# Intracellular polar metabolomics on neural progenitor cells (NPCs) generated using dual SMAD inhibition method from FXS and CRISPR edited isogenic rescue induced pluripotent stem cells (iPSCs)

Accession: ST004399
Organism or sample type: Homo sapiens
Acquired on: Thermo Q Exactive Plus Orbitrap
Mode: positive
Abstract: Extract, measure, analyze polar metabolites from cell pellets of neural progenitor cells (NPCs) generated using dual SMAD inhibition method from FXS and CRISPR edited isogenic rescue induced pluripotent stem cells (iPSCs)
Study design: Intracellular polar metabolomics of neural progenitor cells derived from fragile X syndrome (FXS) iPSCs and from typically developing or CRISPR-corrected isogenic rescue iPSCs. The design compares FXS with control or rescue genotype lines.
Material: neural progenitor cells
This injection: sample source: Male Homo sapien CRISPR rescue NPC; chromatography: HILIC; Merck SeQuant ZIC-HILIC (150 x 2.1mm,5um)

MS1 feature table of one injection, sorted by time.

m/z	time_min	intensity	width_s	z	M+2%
180.065	0.80	4.6e4	22	-	-
629.314	0.80	4.5e4	9	-	-
192.065	0.80	4.4e4	13	-	-
164.070	0.82	6.8e4	53	-	-
82.066	0.82	5.1e4	66	-	-
178.108	0.82	4.7e4	13	-	-
142.106	0.82	4.6e4	16	-	-
137.071	0.84	2.2e5	33	-	-
178.133	0.84	9.3e4	33	-	-
208.022	0.84	7.9e4	6	-	-
91.055	0.87	2.9e5	19	-	-
157.170	0.87	1.0e5	84	-	-
75.056	0.87	5.8e4	56	-	-
161.128	0.87	5.0e4	42	-	-
241.118	0.87	4.2e4	14	-	-
239.248	0.89	6.0e4	59	-	-
131.156	0.89	5.5e4	16	-	-
191.092	0.89	5.1e4	25	-	-
123.067	0.89	5.0e4	22	-	-
163.050	0.89	4.7e4	68	-	-
300.201	0.89	4.4e4	22	-	-
130.154	0.92	1.0e5	20	-	-
365.105	0.92	6.6e4	33	-	-
122.077	0.92	4.5e4	30	-	-
136.057	0.94	8.5e4	16	-	-
551.631	0.94	5.1e4	12	-	-
228.134	0.94	4.9e4	39	-	-
97.040	0.94	4.9e4	52	-	-
252.144	0.94	3.8e4	9	-	-
192.175	0.96	1.3e5	42	-	-
150.066	0.96	5.0e4	35	-	-
156.102	0.96	4.0e4	20	-	-
130.165	0.99	7.6e4	13	-	-
164.056	0.99	5.1e4	17	-	-
138.091	1.01	6.7e4	61	-	-
237.123	1.01	4.3e4	6	-	-
235.107	1.01	4.2e4	10	-	-
125.084	1.04	4.9e4	14	-	-
215.157	1.04	4.5e4	16	-	-
164.067	1.06	5.7e4	48	-	-
150.055	1.06	5.1e4	35	-	-
206.081	1.06	3.2e4	7	-	-
112.112	1.08	4.6e4	10	-	-
278.903	1.08	4.5e4	19	-	-
198.112	1.08	4.2e4	14	-	-
153.077	1.11	5.0e4	7	-	-
139.988	1.11	4.8e4	32	-	-
373.086	1.16	6.9e4	51	-	-
124.052	1.16	5.3e4	17	-	-
156.065	1.16	5.0e4	12	-	-
184.181	1.16	4.4e4	16	-	-
174.112	1.16	4.4e4	17	-	-
213.113	1.16	3.9e4	16	-	-
337.296	1.18	7.6e4	48	-	-
365.157	1.18	6.9e4	101	-	-
196.080	1.18	6.9e4	66	-	-
240.113	1.18	6.3e4	12	-	-
192.088	1.18	5.5e4	43	-	-
196.133	1.18	5.2e4	48	-	-
97.029	1.18	4.6e4	22	-	-
165.077	1.18	4.5e4	16	-	-
91.055	1.21	2.8e5	13	-	-
193.108	1.21	6.6e4	91	-	-
227.139	1.21	5.8e4	12	-	-
168.138	1.21	4.4e4	10	-	-
428.275	1.23	4.8e4	20	-	-
222.149	1.25	6.4e4	56	-	-
300.201	1.25	5.7e4	26	-	-
113.060	1.25	4.9e4	9	-	-
132.056	1.25	4.7e4	6	-	-
172.133	1.25	4.2e4	12	-	-
154.097	1.28	1.5e5	107	-	-
130.050	1.28	7.3e4	38	-	-
406.167	1.28	7.2e4	33	-	-
277.104	1.28	6.1e4	26	-	-
321.131	1.28	6.0e4	72	-	-
142.105	1.28	5.2e4	39	-	-
157.061	1.28	4.2e4	16	-	-
179.092	1.30	8.0e4	98	-	-
160.076	1.30	6.4e4	91	-	-
205.108	1.30	5.7e4	40	-	-
213.232	1.30	5.7e4	32	-	-
123.067	1.30	5.5e4	30	-	-
87.044	1.30	5.1e4	14	-	-
163.133	1.30	3.9e4	9	-	-
83.050	1.30	3.7e4	17	-	-
270.109	1.33	5.0e4	30	-	-
116.090	1.35	7.6e4	101	-	-
120.081	1.35	5.9e4	27	-	-
541.262	1.35	5.7e4	68	-	-
178.108	1.35	4.4e4	26	-	-
353.145	1.35	4.2e4	35	-	-
184.144	1.35	4.1e4	10	-	-
551.631	1.35	4.0e4	12	-	-
144.982	1.37	7.0e5	66	-	-
127.087	1.37	6.1e5	39	-	-
206.154	1.37	4.1e5	45	-	-
91.055	1.37	3.1e5	19	-	-
118.082	1.37	1.3e5	36	-	-
238.118	1.37	5.4e4	22	-	-
